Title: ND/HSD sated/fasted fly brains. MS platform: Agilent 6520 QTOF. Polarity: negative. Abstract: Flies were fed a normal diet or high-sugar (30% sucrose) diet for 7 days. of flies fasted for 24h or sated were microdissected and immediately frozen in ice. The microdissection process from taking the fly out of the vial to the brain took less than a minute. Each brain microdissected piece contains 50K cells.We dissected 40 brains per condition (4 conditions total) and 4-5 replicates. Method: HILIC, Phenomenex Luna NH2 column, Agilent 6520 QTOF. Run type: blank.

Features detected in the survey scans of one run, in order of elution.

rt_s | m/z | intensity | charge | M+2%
348 | 288.912 | 7.9e2 | - | -
350 | 176.929 | 7.7e2 | - | -
351 | 110.975 | 6.0e2 | - | -
351 | 330.909 | 5.5e2 | - | -
352 | 253.022 | 7.0e2 | - | -
352 | 130.992 | 5.8e2 | - | -
352 | 213.183 | 5.6e2 | - | -
353 | 261.058 | 1.2e3 | - | -
353 | 121.028 | 8.0e2 | - | -
353 | 281.243 | 5.5e2 | - | -
353 | 263.047 | 5.4e2 | - | -
354 | 435.084 | 1.2e3 | - | -
354 | 234.921 | 7.4e2 | - | -
354 | 259.919 | 7.3e2 | - | -
354 | 253.019 | 6.9e2 | - | -
354 | 114.926 | 6.8e2 | - | -
355 | 120.040 | 9.2e2 | - | -
355 | 1034.991 | 9.1e2 | - | -
355 | 271.085 | 8.1e2 | - | -
355 | 417.076 | 7.5e2 | - | -
355 | 254.962 | 7.2e2 | - | -
355 | 1016.986 | 7.1e2 | - | -
355 | 706.994 | 6.6e2 | - | -
355 | 352.859 | 6.4e2 | - | -
356 | 186.970 | 7.1e2 | - | -
358 | 176.982 | 1.2e3 | - | -
359 | 261.060 | 8.7e2 | - | -
359 | 209.067 | 8.4e2 | - | -
359 | 253.022 | 7.0e2 | - | -
359 | 881.017 | 6.6e2 | - | -
360 | 121.031 | 7.6e2 | - | -
361 | 192.903 | 1.1e3 | - | -
361 | 968.999 | 9.4e2 | - | -
361 | 186.973 | 9.1e2 | - | -
361 | 352.853 | 7.7e2 | - | -
361 | 325.023 | 6.5e2 | - | -
361 | 1010.024 | 5.6e2 | - | -
364 | 396.859 | 7.8e2 | - | -
365 | 177.037 | 9.6e2 | - | -
365 | 152.935 | 6.1e2 | - | -
366 | 330.915 | 7.1e2 | - | -
367 | 335.902 | 1.0e3 | - | -
368 | 272.883 | 6.2e2 | - | -
369 | 176.984 | 1.1e3 | - | -
369 | 253.019 | 8.5e2 | - | -
370 | 214.913 | 5.6e2 | - | -
370 | 881.024 | 5.5e2 | - | -
371 | 1042.041 | 7.7e2 | - | -
371 | 209.069 | 6.2e2 | - | -
373 | 358.879 | 6.8e2 | - | -
375 | 261.058 | 9.0e2 | - | -
376 | 259.920 | 6.6e2 | - | -
377 | 120.038 | 1.1e3 | - | -
377 | 205.159 | 6.2e2 | - | -
380 | 621.098 | 6.2e2 | - | -
381 | 352.854 | 6.2e2 | - | -
383 | 194.902 | 1.0e3 | - | -
383 | 234.923 | 8.0e2 | - | -
383 | 272.879 | 5.5e2 | - | -
384 | 115.076 | 9.8e2 | - | -
384 | 274.880 | 6.4e2 | - | -
385 | 318.884 | 6.2e2 | - | -
386 | 209.068 | 9.2e2 | - | -
386 | 807.992 | 6.9e2 | - | -
386 | 605.999 | 6.6e2 | - | -
386 | 129.092 | 6.0e2 | - | -
386 | 138.018 | 5.9e2 | - | -
387 | 337.897 | 8.4e2 | - | -
387 | 310.901 | 6.5e2 | - | -
387 | 994.031 | 5.8e2 | - | -
391 | 288.909 | 1.0e3 | - | -
391 | 356.994 | 6.6e2 | - | -
391 | 354.853 | 5.8e2 | - | -
391 | 212.073 | 5.6e2 | - | -
394 | 209.065 | 6.3e2 | - | -
395 | 338.895 | 7.4e2 | - | -
395 | 1031.979 | 7.2e2 | - | -
398 | 176.928 | 6.9e2 | - | -
398 | 212.910 | 6.4e2 | - | -
399 | 120.037 | 1.1e3 | - | -
400 | 335.902 | 9.1e2 | - | -
400 | 135.969 | 7.4e2 | - | -
400 | 388.813 | 5.5e2 | - | -
401 | 356.995 | 6.5e2 | - | -
402 | 174.058 | 5.8e2 | - | -
403 | 254.957 | 5.6e2 | - | -
405 | 209.069 | 7.3e2 | - | -
405 | 272.881 | 5.8e2 | - | -
406 | 330.917 | 8.2e2 | - | -
406 | 233.925 | 7.4e2 | - | -
406 | 94.981 | 7.4e2 | - | -
407 | 233.922 | 8.3e2 | - | -
407 | 254.905 | 8.1e2 | - | -
407 | 234.920 | 7.6e2 | - | -
408 | 110.975 | 7.4e2 | - | -
409 | 212.073 | 6.6e2 | - | -
410 | 417.075 | 7.0e2 | - | -
410 | 121.031 | 6.7e2 | - | -
410 | 706.997 | 6.6e2 | - | -
410 | 257.922 | 6.1e2 | - | -
410 | 866.003 | 5.4e2 | - | -
411 | 352.857 | 6.2e2 | - | -
413 | 286.099 | 7.0e2 | - | -
416 | 261.057 | 9.9e2 | - | -
416 | 288.909 | 8.0e2 | - | -
416 | 156.951 | 6.5e2 | - | -
416 | 121.028 | 5.9e2 | - | -
417 | 1042.034 | 1.2e3 | - | -
417 | 807.989 | 7.0e2 | - | -
417 | 794.009 | 6.9e2 | - | -
417 | 727.992 | 6.7e2 | - | -
418 | 256.235 | 7.0e2 | - | -
418 | 338.897 | 6.0e2 | - | -
419 | 396.857 | 6.0e2 | - | -
423 | 177.041 | 1.1e3 | - | -
423 | 285.046 | 1.0e3 | - | -
424 | 254.907 | 7.3e2 | - | -
424 | 330.914 | 6.9e2 | - | -
426 | 335.902 | 7.7e2 | - | -
426 | 969.006 | 6.1e2 | - | -
430 | 176.928 | 7.2e2 | - | -
430 | 120.039 | 5.7e2 | - | -
430 | 271.084 | 5.6e2 | - | -
432 | 177.041 | 8.8e2 | - | -
435 | 261.056 | 7.3e2 | - | -
435 | 435.079 | 6.4e2 | - | -
437 | 969.000 | 9.5e2 | - | -
440 | 288.906 | 6.1e2 | - | -
441 | 138.939 | 5.8e2 | - | -
442 | 286.106 | 5.6e2 | - | -
444 | 212.917 | 5.8e2 | - | -
446 | 254.903 | 7.7e2 | - | -
447 | 186.971 | 8.9e2 | - | -
447 | 171.140 | 7.6e2 | - | -
447 | 310.896 | 6.1e2 | - | -
448 | 177.037 | 7.3e2 | - | -
449 | 234.923 | 7.8e2 | - | -
449 | 272.878 | 6.0e2 | - | -
451 | 285.046 | 1.0e3 | - | -
451 | 337.901 | 7.2e2 | - | -
451 | 227.202 | 6.8e2 | - | -
451 | 325.023 | 6.0e2 | - | -
452 | 358.877 | 7.5e2 | - | -
453 | 254.907 | 6.7e2 | - | -
455 | 176.980 | 8.4e2 | - | -
455 | 352.855 | 6.4e2 | - | -
456 | 310.902 | 7.4e2 | - | -
457 | 270.880 | 1.3e3 | - | -
457 | 435.083 | 1.1e3 | - | -
457 | 605.998 | 6.3e2 | - | -
457 | 417.073 | 6.3e2 | - | -
457 | 212.915 | 5.5e2 | - | -
458 | 254.903 | 6.7e2 | - | -
460 | 261.058 | 9.9e2 | - | -
460 | 727.990 | 6.3e2 | - | -
461 | 1042.039 | 8.8e2 | - | -
461 | 177.042 | 7.6e2 | - | -
462 | 312.906 | 9.2e2 | - | -
463 | 192.903 | 8.0e2 | - | -
463 | 211.060 | 5.8e2 | - | -
463 | 241.216 | 5.5e2 | - | -
464 | 176.928 | 8.9e2 | - | -
464 | 337.897 | 8.6e2 | - | -
466 | 235.182 | 6.8e2 | - | -
466 | 256.233 | 6.3e2 | - | -
466 | 225.080 | 6.3e2 | - | -
467 | 293.174 | 9.8e2 | - | -
467 | 199.169 | 7.5e2 | - | -
468 | 176.982 | 1.2e3 | - | -
468 | 186.973 | 6.5e2 | - | -
470 | 281.247 | 7.0e2 | - | -
470 | 807.994 | 6.5e2 | - | -
471 | 310.899 | 8.3e2 | - | -
472 | 176.931 | 6.3e2 | - | -
473 | 234.921 | 8.0e2 | - | -
474 | 435.084 | 1.2e3 | 1 | -
474 | 285.043 | 8.9e2 | - | -
474 | 115.074 | 7.0e2 | - | -
474 | 257.925 | 6.3e2 | - | -
475 | 119.976 | 8.2e2 | - | -
475 | 256.236 | 7.0e2 | - | -
475 | 263.043 | 5.6e2 | - | -
477 | 288.908 | 8.8e2 | - | -
477 | 312.902 | 5.9e2 | - | -
478 | 417.075 | 7.4e2 | - | -
479 | 209.065 | 6.7e2 | - | -
479 | 338.895 | 6.2e2 | - | -
480 | 325.019 | 6.8e2 | - | -
481 | 237.082 | 6.6e2 | - | -
482 | 288.911 | 7.7e2 | - | -
482 | 129.091 | 6.1e2 | - | -
483 | 285.047 | 1.2e3 | - | -
483 | 233.924 | 7.5e2 | - | -
483 | 176.929 | 6.2e2 | - | -
484 | 330.911 | 7.0e2 | - | -
484 | 807.989 | 6.4e2 | - | -
486 | 881.027 | 5.6e2 | - | -
488 | 227.200 | 8.4e2 | - | -
488 | 417.074 | 6.5e2 | - | -
489 | 138.937 | 7.8e2 | - | -
